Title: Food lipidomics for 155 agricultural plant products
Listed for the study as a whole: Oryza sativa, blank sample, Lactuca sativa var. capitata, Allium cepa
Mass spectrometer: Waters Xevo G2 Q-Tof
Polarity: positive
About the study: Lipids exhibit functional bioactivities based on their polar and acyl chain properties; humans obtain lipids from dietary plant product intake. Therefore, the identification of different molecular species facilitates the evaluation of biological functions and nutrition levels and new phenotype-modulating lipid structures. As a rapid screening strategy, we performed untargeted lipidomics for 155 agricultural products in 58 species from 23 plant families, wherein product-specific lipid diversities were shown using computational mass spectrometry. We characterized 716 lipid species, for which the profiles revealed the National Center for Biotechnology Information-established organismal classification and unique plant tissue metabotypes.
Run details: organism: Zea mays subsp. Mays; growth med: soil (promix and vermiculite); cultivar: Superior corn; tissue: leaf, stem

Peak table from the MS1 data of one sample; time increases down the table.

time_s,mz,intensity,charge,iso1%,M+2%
301,992.7059,1.5e3,-,-,-
301,842.5953,1.4e3,-,-,-
301,641.4970,6.3e2,-,-,-
303,392.2862,2.1e3,-,-,-
303,558.5075,1.7e3,-,-,-
303,448.8364,9.8e2,-,-,-
303,619.5232,8.9e2,-,-,-
303,830.5954,8.8e2,-,-,-
303,712.5006,8.8e2,-,-,-
303,338.3460,8.2e2,-,-,-
303,119.0905,6.2e2,-,-,-
303,898.6834,4.8e2,-,-,-
305,690.4973,1.3e3,-,-,-
305,338.3416,8.1e2,-,-,-
307,888.5617,1.4e3,-,-,-
307,716.5304,6.5e2,-,-,-
307,151.0968,5.5e2,-,-,-
308,228.1971,1.7e3,-,-,-
308,660.5515,1.6e3,-,-,-
308,190.9579,1.5e3,-,-,-
308,825.6743,1.4e3,-,-,-
308,924.7038,1.2e3,-,-,-
308,618.5789,1.0e3,-,-,-
308,429.3736,8.0e2,-,-,-
308,195.1205,6.1e2,-,-,-
308,700.5615,5.3e2,-,-,-
310,785.5817,2.0e3,-,-,-
310,585.5247,1.6e3,-,-,-
310,121.1228,1.3e3,-,-,-
310,193.1392,7.4e2,-,-,-
310,763.5669,5.7e2,-,-,-
312,623.5440,1.8e3,-,-,-
312,792.5666,1.1e3,-,-,-
314,171.1519,1.0e3,-,-,-
314,103.1093,5.9e2,-,-,-
316,427.3777,1.6e3,-,-,-
316,267.1453,1.0e3,-,-,-
316,691.5121,5.7e2,-,-,-
318,688.5025,7.4e2,-,-,-
320,714.5050,2.2e3,-,-,-
320,712.4754,1.5e3,-,-,-
320,790.6235,1.4e3,-,-,-
320,601.5207,1.3e3,-,-,-
320,598.5337,8.5e2,-,-,-
322,569.4250,4.9e2,-,-,-
324,951.6001,2.0e3,-,-,-
324,954.6098,1.6e3,-,-,-
324,877.6916,5.2e2,-,-,-
325,570.4362,2.0e3,-,-,-
325,876.6649,8.3e2,-,-,-
326,788.6018,1.8e3,-,-,-
326,926.5312,1.1e3,-,-,-
328,568.4285,7.6e2,-,-,-
328,1022.7324,5.1e2,-,-,-
330,662.5665,1.9e3,-,-,-
330,554.4474,1.9e3,-,-,-
330,870.6998,1.6e3,-,-,-
330,712.4873,1.4e3,-,-,-
330,569.4352,5.7e2,-,-,-
330,846.5959,4.9e2,-,-,-
332,690.5199,1.5e3,-,-,-
332,251.1814,1.2e3,-,-,-
332,756.5559,1.2e3,-,-,-
332,782.6563,9.1e2,-,-,-
332,279.1717,8.7e2,-,-,-
332,371.3181,7.4e2,-,-,-
332,119.0893,6.1e2,-,-,-
333,782.6496,1.7e3,-,-,-
333,551.4988,1.4e3,-,-,-
333,742.6276,1.1e3,-,-,-
333,859.6396,1.1e3,-,-,-
333,190.9536,8.7e2,-,-,-
333,785.5778,6.8e2,-,-,-
335,170.1290,2.1e3,-,-,-
335,815.6297,1.4e3,-,-,-
337,782.5723,2.2e3,-,-,-
337,654.5864,1.7e3,-,-,-
337,577.5141,1.7e3,-,-,-
337,799.6732,1.2e3,-,-,-
337,691.5094,8.3e2,-,-,-
337,267.1467,7.8e2,-,-,-
339,864.6369,2.1e3,-,-,-
339,536.4262,1.2e3,-,-,-
339,716.5229,1.2e3,-,-,-
339,830.6454,7.7e2,-,-,-
339,780.5542,7.3e2,1,51,-
339,193.1396,6.6e2,-,-,-
340,976.7337,2.2e3,-,-,-
340,845.6055,1.9e3,-,-,-
340,803.6404,1.7e3,-,-,-
340,759.5729,1.3e3,-,-,-
340,1021.7761,1.2e3,-,-,-
340,497.5042,1.1e3,-,-,-
340,756.6236,7.0e2,-,-,-
340,765.6112,7.0e2,-,-,-
340,551.4337,6.3e2,-,-,-
340,497.5226,4.7e2,-,-,-
343,783.5710,1.2e3,-,-,-
343,1050.7156,9.2e2,-,-,-
343,586.5297,5.9e2,-,-,-
345,690.5035,1.8e3,-,-,-
345,747.6042,5.8e2,-,-,-
346,830.6881,2.2e3,1,53,-
346,551.4237,1.4e3,-,-,-
346,1024.7528,1.3e3,-,-,-
346,715.5195,1.1e3,-,-,-
346,309.2265,8.4e2,-,-,-
346,660.4976,6.2e2,-,-,-
346,932.5020,6.1e2,-,-,-
347,679.5973,1.9e3,-,-,-
347,279.1526,1.4e3,-,-,-
347,644.5383,1.4e3,-,-,-
347,1025.7177,8.2e2,-,-,-
348,1020.7565,1.8e3,-,-,-
348,603.5389,1.3e3,-,-,-
348,251.1843,1.2e3,-,-,-
348,114.0916,1.0e3,-,-,-
348,958.7386,8.3e2,-,-,-
349,670.6294,2.0e3,-,-,-
349,666.6124,1.6e3,-,-,-
349,188.9569,1.5e3,-,-,-
349,713.4830,8.1e2,-,-,-
349,167.0348,4.9e2,-,-,-
350,871.6746,1.8e3,-,-,-
350,782.5610,1.7e3,-,-,-
350,688.4868,1.5e3,-,-,-
350,626.5658,1.2e3,-,-,-
350,717.5181,6.9e2,-,-,-
350,756.5399,6.8e2,-,-,-
350,452.4769,4.9e2,-,-,-
350,785.5642,4.9e2,-,-,-
352,279.1585,9.9e2,-,-,-
352,666.6474,8.5e2,-,-,-
352,1050.7418,7.3e2,-,-,-
352,819.6606,7.2e2,-,-,-
353,149.0233,1.7e3,-,-,-
353,554.4324,1.6e3,-,-,-
353,691.5237,1.3e3,-,-,-
353,399.3475,1.1e3,-,-,-
353,1192.8462,9.1e2,-,-,-
353,997.7722,7.8e2,-,-,-
353,1074.7803,5.9e2,-,-,-
353,428.3846,5.7e2,-,-,-
353,111.0915,5.4e2,-,-,-
353,955.6067,5.3e2,-,-,-
354,787.5933,4.8e2,-,-,-
356,1000.7448,1.4e3,-,-,-
356,784.5614,1.4e3,-,-,-
356,338.3415,7.6e2,-,-,-
358,768.6495,9.4e2,-,-,-
358,798.6669,9.3e2,-,-,-
358,888.5642,6.8e2,-,-,-
360,802.6250,1.5e3,-,-,-
360,1051.7598,1.3e3,-,-,-
360,882.5831,6.9e2,-,-,-
360,1027.7513,5.6e2,-,-,-
360,692.5219,4.7e2,-,-,-
363,983.8444,6.5e2,-,-,-
363,199.1714,5.6e2,-,-,-
365,267.1473,8.8e2,-,-,-
365,554.4425,7.5e2,-,-,-
365,692.6524,7.2e2,-,-,-
365,833.7012,7.1e2,-,-,-
365,718.5298,6.6e2,-,-,-
365,835.6380,5.8e2,-,-,-
367,171.1484,1.2e3,-,-,-
367,760.5837,5.8e2,-,-,-
367,956.6296,5.1e2,-,-,-
369,832.6622,2.1e3,-,-,-
369,839.6364,1.1e3,-,-,-
369,251.1879,1.1e3,-,-,-
371,982.8139,1.5e3,-,-,-
371,425.7947,9.9e2,2,61,-
371,825.6821,9.4e2,-,-,-
371,449.3431,8.2e2,-,-,-
373,1061.7904,1.9e3,-,-,-
373,997.7779,1.6e3,-,-,-
373,764.6304,1.6e3,-,-,-
373,815.6641,1.4e3,-,-,-
373,787.5790,8.8e2,-,-,-
375,767.6316,1.8e3,-,-,-
375,129.1053,8.9e2,-,-,-
375,963.6131,5.9e2,-,-,-
377,873.8095,1.1e3,-,-,-
377,787.6321,9.3e2,-,-,-
379,1061.7552,5.3e2,-,-,-
381,1028.7690,1.9e3,-,-,-
381,694.6719,9.1e2,-,-,-
381,715.5283,6.6e2,-,-,-
381,930.6493,5.1e2,-,-,-
384,792.5540,6.0e2,-,-,-
386,165.1281,2.1e3,-,-,-
386,688.4880,2.1e3,1,48,-
386,228.1980,1.7e3,-,-,-
386,784.5640,1.3e3,-,-,-
386,715.4990,1.2e3,-,-,-
386,797.6591,1.2e3,-,-,-
386,824.6783,9.7e2,-,-,-
386,796.6468,9.4e2,-,-,-
386,117.0937,5.1e2,-,-,-
388,151.0754,2.0e3,-,-,-
388,712.4887,1.6e3,-,-,-
388,544.5132,1.2e3,-,-,-
388,193.1431,9.0e2,-,-,-
388,103.1124,7.3e2,-,-,-
388,151.0944,5.8e2,-,-,-
388,428.3768,5.6e2,-,-,-
390,1079.7651,1.2e3,-,-,-
390,716.5046,1.2e3,-,-,-
390,930.6029,1.0e3,-,-,-
390,444.4030,6.5e2,-,-,-
392,692.5192,7.4e2,-,-,-
393,715.5095,1.6e3,-,-,-
393,710.4754,1.0e3,-,-,-
393,780.5384,9.8e2,-,-,-
393,425.7973,5.4e2,-,-,-
393,293.1830,5.0e2,-,-,-
395,552.4306,1.7e3,-,-,-
395,1037.7810,7.9e2,-,-,-
395,801.0575,7.3e2,-,-,-
395,195.1235,6.6e2,-,-,-
395,656.5984,5.4e2,-,-,-
395,414.3045,5.0e2,-,-,-
396,893.5379,1.5e3,-,-,-
396,1177.8120,1.3e3,-,-,-
396,613.5565,1.1e3,-,-,-
396,251.1848,1.1e3,-,-,-
396,371.3172,6.5e2,-,-,-
398,1058.8125,1.6e3,-,-,-
398,1046.7225,1.4e3,-,-,-
398,651.6299,1.2e3,-,-,-
398,885.7360,9.7e2,-,-,-
398,1011.8553,9.6e2,-,-,-
398,834.2255,6.0e2,-,-,-
398,700.6128,5.6e2,-,-,-
398,163.1330,4.9e2,-,-,-
399,420.3227,1.5e3,-,-,-
399,749.6320,1.5e3,-,-,-
399,695.6727,7.8e2,-,-,-
399,193.1484,6.3e2,-,-,-
399,338.3360,6.0e2,-,-,-
399,1039.8354,6.0e2,-,-,-
399,760.5847,5.9e2,-,-,-
399,798.6441,5.4e2,-,-,-
401,878.6652,9.4e2,-,-,-
401,797.6629,8.9e2,-,-,-
402,241.2016,1.3e3,-,-,-
402,399.3510,9.6e2,-,-,-
402,114.0954,6.5e2,-,-,-
402,1054.8410,4.8e2,-,-,-
402,848.7459,4.6e2,-,-,-
404,846.7155,1.7e3,-,-,-
404,748.6110,1.5e3,-,-,-
404,552.4355,1.2e3,-,-,-
404,1071.7518,1.2e3,-,-,-
404,847.6947,1.0e3,-,-,-
404,226.1819,5.1e2,-,-,-
405,789.6258,7.6e2,-,-,-
405,766.6471,6.5e2,-,-,-
405,787.5965,6.2e2,-,-,-
405,518.3023,5.4e2,-,-,-
405,875.5220,4.8e2,-,-,-
406,371.3123,9.7e2,-,-,-
406,279.1560,9.3e2,-,-,-
406,719.4468,8.8e2,-,-,-
406,796.6290,8.5e2,-,-,-
406,517.3128,8.4e2,-,-,-
406,765.6170,5.7e2,-,-,-
406,767.6494,5.6e2,-,-,-
407,392.2847,2.2e3,-,-,-
407,855.6901,1.5e3,-,-,-
407,887.7082,1.1e3,-,-,-
407,842.6992,8.2e2,-,-,-
407,873.6867,7.5e2,-,-,-
407,784.5784,6.3e2,-,-,-
407,824.6734,5.5e2,-,-,-
407,586.5419,5.0e2,-,-,-
407,828.6742,1.3e3,-,-,-
407,893.5296,1.2e3,-,-,-
407,1082.7889,1.1e3,-,-,-
407,477.3672,8.1e2,-,-,-
407,873.5051,6.1e2,-,-,-
407,648.5899,5.4e2,-,-,-
407,710.4579,5.0e2,-,-,-
408,228.1955,2.2e3,-,-,-
408,983.8214,2.1e3,1,31,-
408,835.5909,1.4e3,-,-,-
408,630.5774,1.1e3,-,-,-
408,1010.8403,1.0e3,-,-,-
408,854.6753,8.0e2,-,-,-
409,872.7208,1.7e3,-,-,-
409,780.5525,6.4e2,-,-,-
409,1081.7742,1.1e3,-,-,-
409,1025.8372,7.6e2,-,-,-
409,114.0921,7.0e2,-,-,-
409,546.5246,5.0e2,-,-,-
409,719.4575,4.9e2,-,-,-
409,750.6015,4.8e2,-,-,-
410,251.1850,1.8e3,-,-,-
410,785.6666,1.6e3,1,54,-
410,718.6630,1.5e3,-,-,-
410,129.1006,1.2e3,-,-,-
410,267.1442,1.0e3,-,-,-
410,584.5564,8.8e2,-,-,-
410,747.5903,8.7e2,-,-,-
410,874.6945,8.5e2,-,-,-
410,195.1247,5.5e2,-,-,-
410,229.1961,4.9e2,-,-,-
410,520.3011,4.7e2,-,-,-
411,872.6966,1.6e3,-,-,-
411,1038.8224,1.4e3,-,-,-
411,716.5406,7.2e2,-,-,-
411,111.0924,6.4e2,-,-,-
411,751.5914,5.2e2,-,-,-
412,691.5212,7.5e2,-,-,-
412,228.1980,1.6e3,-,-,-
412,1038.7554,1.2e3,-,-,-
412,371.3171,8.0e2,-,-,-
412,1037.7372,7.8e2,-,-,-
412,114.0883,7.6e2,-,-,-
412,799.6469,7.0e2,-,-,-
412,695.4650,6.6e2,-,-,-
412,894.5355,5.4e2,-,-,-
412,205.0827,4.7e2,-,-,-
413,865.6883,2.0e3,-,-,-
413,684.6079,1.3e3,-,-,-
413,1038.7959,1.2e3,-,-,-
413,754.7314,9.2e2,-,-,-
413,551.4289,6.7e2,-,-,-
413,688.4724,6.4e2,-,-,-
413,1128.8494,6.0e2,-,-,-
413,421.3196,4.8e2,-,-,-
413,715.5088,1.7e3,-,-,-
413,553.4432,1.3e3,-,-,-
413,866.6756,1.2e3,-,-,-
413,779.7050,6.8e2,-,-,-
413,719.6766,5.9e2,-,-,-
413,235.1807,5.8e2,-,-,-
413,894.5167,5.7e2,-,-,-
413,485.4332,5.2e2,-,-,-
413,926.7425,4.6e2,-,-,-
413,241.2038,1.7e3,-,-,-
413,103.1119,9.1e2,-,-,-
413,626.6041,1.6e3,-,-,-
413,873.6983,1.2e3,-,-,-
413,1063.7628,8.8e2,-,-,-
413,193.1402,8.7e2,-,-,-
413,750.5902,7.0e2,-,-,-
414,924.7461,1.7e3,-,-,-
414,420.3192,1.7e3,-,-,-
414,428.3836,1.0e3,-,-,-
414,882.6627,9.0e2,-,-,-
414,798.6783,8.4e2,-,-,-
414,910.7277,7.6e2,-,-,-
414,393.2878,6.3e2,-,-,-
414,1129.8660,5.8e2,-,-,-
414,812.6596,4.9e2,-,-,-
414,866.6941,1.4e3,-,-,-
414,900.7647,1.0e3,-,-,-
414,798.6345,8.9e2,-,-,-
414,713.4901,8.3e2,-,-,-
414,1079.7328,7.0e2,-,-,-
414,1080.7496,5.8e2,-,-,-
414,870.6974,1.9e3,1,51,-
414,913.7282,1.8e3,-,-,-
414,862.7291,1.3e3,-,-,-
414,758.5646,9.6e2,1,63,-
414,689.4967,8.1e2,-,-,-
414,893.5184,4.8e2,-,-,-
414,1031.7558,1.7e3,-,-,-
414,738.6936,1.0e3,-,-,-
414,911.7473,7.6e2,-,-,-
414,786.6018,5.1e2,-,-,-
415,171.1490,1.5e3,-,-,-
415,887.7360,1.4e3,-,-,-
415,267.1468,1.3e3,-,-,-
415,279.1619,1.2e3,-,-,-
415,917.7042,1.0e3,-,-,-
415,888.7605,9.9e2,-,-,-
415,1052.8444,6.5e2,-,-,-
415,627.6116,6.0e2,-,-,-
415,121.1241,1.6e3,-,-,-
415,1103.8437,1.5e3,-,-,-
415,572.5465,1.4e3,-,-,-
415,504.3232,8.0e2,-,-,-
415,1038.7868,7.8e2,-,-,-
415,553.4396,7.2e2,-,-,-
415,692.5065,6.5e2,-,-,-
415,519.2804,6.0e2,-,-,-
416,698.6361,1.1e3,-,-,-
416,195.1277,5.7e2,-,-,-
416,1032.7622,1.3e3,-,-,-
416,778.7054,1.2e3,-,-,-
416,193.1447,9.3e2,-,-,-
416,572.5300,7.8e2,-,-,-
416,892.6936,7.4e2,-,-,-
416,1047.7293,5.8e2,-,-,-
416,1029.8016,4.9e2,-,-,-
416,872.5987,2.0e3,-,-,-
416,873.5562,9.5e2,-,-,-
